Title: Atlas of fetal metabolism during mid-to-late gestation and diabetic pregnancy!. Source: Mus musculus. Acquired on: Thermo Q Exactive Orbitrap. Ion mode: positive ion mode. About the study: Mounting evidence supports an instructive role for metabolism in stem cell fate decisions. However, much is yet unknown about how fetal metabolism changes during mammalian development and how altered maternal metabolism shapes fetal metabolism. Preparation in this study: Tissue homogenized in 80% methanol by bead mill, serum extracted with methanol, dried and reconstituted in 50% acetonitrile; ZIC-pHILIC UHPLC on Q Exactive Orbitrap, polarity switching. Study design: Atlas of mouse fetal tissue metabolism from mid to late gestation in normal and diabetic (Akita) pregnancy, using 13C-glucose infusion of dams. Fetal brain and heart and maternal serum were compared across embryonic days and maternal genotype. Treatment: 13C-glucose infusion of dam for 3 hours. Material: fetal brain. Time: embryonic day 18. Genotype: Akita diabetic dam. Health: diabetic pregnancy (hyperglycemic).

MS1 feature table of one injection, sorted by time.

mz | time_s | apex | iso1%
174.0758 | 245 | 3.5e4 | -
514.1287 | 245 | 3.4e4 | -
269.1490 | 245 | 2.9e4 | -
193.1334 | 245 | 2.9e4 | -
327.1543 | 245 | 2.5e4 | -
180.1017 | 245 | 2.4e4 | -
517.2016 | 245 | 2.4e4 | -
410.1546 | 245 | 2.3e4 | -
660.0955 | 245 | 2.2e4 | -
329.0837 | 245 | 2.2e4 | -
392.1805 | 245 | 2.2e4 | -
121.0780 | 245 | 2.2e4 | -
322.1059 | 245 | 2.1e4 | -
164.0741 | 245 | 2.1e4 | -
277.1987 | 245 | 2.0e4 | -
254.1231 | 245 | 2.0e4 | -
248.0638 | 245 | 1.9e4 | -
150.0760 | 245 | 1.8e4 | -
318.1904 | 245 | 1.8e4 | -
478.2540 | 245 | 1.7e4 | -
95.0608 | 245 | 1.5e4 | -
178.1150 | 245 | 1.4e4 | -
478.1458 | 248 | 2.3e5 | 21
113.0348 | 248 | 2.0e5 | -
166.1152 | 248 | 1.2e5 | -
212.0604 | 248 | 1.1e5 | -
120.0659 | 248 | 8.5e4 | -
269.0738 | 248 | 5.3e4 | -
449.0089 | 248 | 4.4e4 | -
454.1186 | 248 | 4.0e4 | -
212.1379 | 248 | 3.9e4 | -
203.1025 | 248 | 3.4e4 | -
120.0855 | 248 | 3.3e4 | -
246.1333 | 248 | 3.1e4 | -
184.1176 | 248 | 3.0e4 | -
214.0641 | 248 | 1.9e4 | -
434.3337 | 248 | 1.9e4 | -
158.0962 | 248 | 1.8e4 | -
437.1690 | 248 | 1.8e4 | -
251.0539 | 248 | 1.8e4 | -
